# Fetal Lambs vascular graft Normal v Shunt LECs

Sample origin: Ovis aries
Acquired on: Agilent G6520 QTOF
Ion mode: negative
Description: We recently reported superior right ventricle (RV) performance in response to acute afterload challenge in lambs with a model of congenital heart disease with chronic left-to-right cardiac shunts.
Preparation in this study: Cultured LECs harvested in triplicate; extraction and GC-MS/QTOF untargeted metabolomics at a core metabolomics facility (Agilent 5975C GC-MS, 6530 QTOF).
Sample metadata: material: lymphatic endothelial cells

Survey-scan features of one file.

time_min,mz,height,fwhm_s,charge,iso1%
4.11,834.530,1.5e4,17,1,53
4.11,839.563,5.9e3,16,1,52
4.13,229.136,2.9e4,13,1,16
4.13,498.288,9.2e3,14,1,32
4.14,307.112,3.2e5,13,1,17
4.14,615.231,2.7e4,9,1,37
4.14,187.134,7.2e3,14,1,14
4.14,619.288,5.4e3,13,1,43
4.14,329.096,5.2e3,14,1,25
4.16,838.559,1.2e4,16,-,-
4.16,446.173,7.9e3,13,1,27
4.16,233.093,7.3e3,12,1,16
4.18,836.544,2.0e4,17,1,49
4.18,812.544,8.0e3,22,1,47
4.18,810.527,6.7e3,25,-,-
4.19,814.559,9.0e3,21,-,-
4.19,370.109,8.7e3,10,-,-
4.24,788.545,4.0e4,27,1,50
4.28,786.529,1.0e4,26,1,51
4.29,982.021,1.4e4,161,-,-
4.29,790.550,5.8e3,26,-,-
4.38,980.018,3.5e5,161,-,-
4.46,242.176,9.2e3,13,-,-
4.53,192.066,3.1e4,15,1,15
4.56,221.018,8.4e3,35,-,-
4.56,235.007,6.3e3,67,-,-
4.63,981.020,7.3e4,161,-,-
4.66,203.082,9.7e3,55,-,-
4.79,156.064,8.6e3,49,-,-
4.79,318.116,6.6e3,34,-,-
4.83,221.014,7.3e3,17,-,-
4.86,198.074,7.2e3,140,-,-
4.99,201.036,1.1e4,37,-,-
5.09,182.045,2.8e4,28,-,-
5.09,138.056,1.0e4,28,1,11
5.14,221.010,6.9e3,18,-,-
5.14,135.031,6.0e3,18,-,-
5.16,180.065,1.8e4,15,-,-
5.16,248.972,1.1e4,25,1,7
5.18,239.077,8.1e3,41,-,-
5.19,267.073,2.5e4,18,1,15
5.19,249.016,6.1e3,6,-,-
5.21,124.007,1.7e5,13,1,4
5.21,271.004,2.1e4,7,1,8
5.26,181.966,1.6e4,10,-,-
5.26,292.059,8.3e3,13,-,-
5.26,183.962,6.3e3,10,-,-
5.28,167.043,6.9e3,20,-,-
5.29,215.033,1.1e4,34,1,9
5.31,145.061,9.4e4,23,1,6
5.33,127.048,1.2e4,26,-,-
5.34,206.010,6.8e3,15,-,-
5.34,806.988,5.8e3,257,-,-
5.36,221.006,5.7e3,8,-,-
5.36,198.074,5.5e3,25,-,-
5.38,213.049,1.1e4,14,-,-
5.39,127.001,4.1e4,28,-,-
5.39,203.020,2.2e4,28,1,8
5.39,102.956,6.3e3,47,-,-
5.41,966.017,1.0e5,7,1,27
5.41,227.065,2.7e4,21,-,-
5.43,980.034,3.5e5,7,-,-
5.43,982.036,1.4e4,7,-,-
5.44,309.068,7.2e3,25,-,-
5.44,441.000,5.8e3,10,-,-
5.44,473.075,5.7e3,21,-,-
5.44,345.013,5.6e3,25,-,-
5.44,358.997,5.3e3,19,-,-
5.46,983.008,1.4e4,7,-,-
5.46,706.003,7.5e3,7,-,-
5.46,266.963,6.0e3,34,-,-
5.48,981.035,7.6e4,7,-,-
5.48,373.010,2.2e4,26,-,-
5.48,455.014,1.7e4,22,1,14
5.48,391.073,7.4e3,18,-,-
5.48,209.004,6.7e3,28,-,-
5.48,806.996,6.4e3,12,-,-
5.49,430.974,9.2e3,7,1,14
5.49,512.973,7.7e3,28,-,-
5.51,141.017,2.1e5,36,1,5
5.51,291.007,1.4e4,27,-,-
5.51,348.966,1.0e4,34,-,-
5.53,59.014,4.3e4,40,-,-
5.53,551.033,1.9e4,27,1,20
5.53,430.969,9.3e3,31,-,-
5.53,619.018,7.8e3,25,1,19
5.54,387.027,5.0e4,27,1,12
5.54,305.023,4.2e4,33,1,10
5.54,223.020,2.2e4,33,1,8
5.54,537.016,1.2e4,25,-,-
5.54,608.990,9.0e3,33,-,-
5.54,594.974,6.0e3,12,-,-
5.56,469.030,3.3e4,27,-,-
5.56,362.981,2.6e4,44,1,10
5.56,526.988,1.4e4,36,-,-
5.56,806.985,6.5e3,67,-,-
5.56,690.984,5.8e3,11,1,34
5.56,528.984,5.8e3,18,-,-
5.61,444.985,1.9e4,40,-,-
5.61,446.983,7.2e3,19,-,-
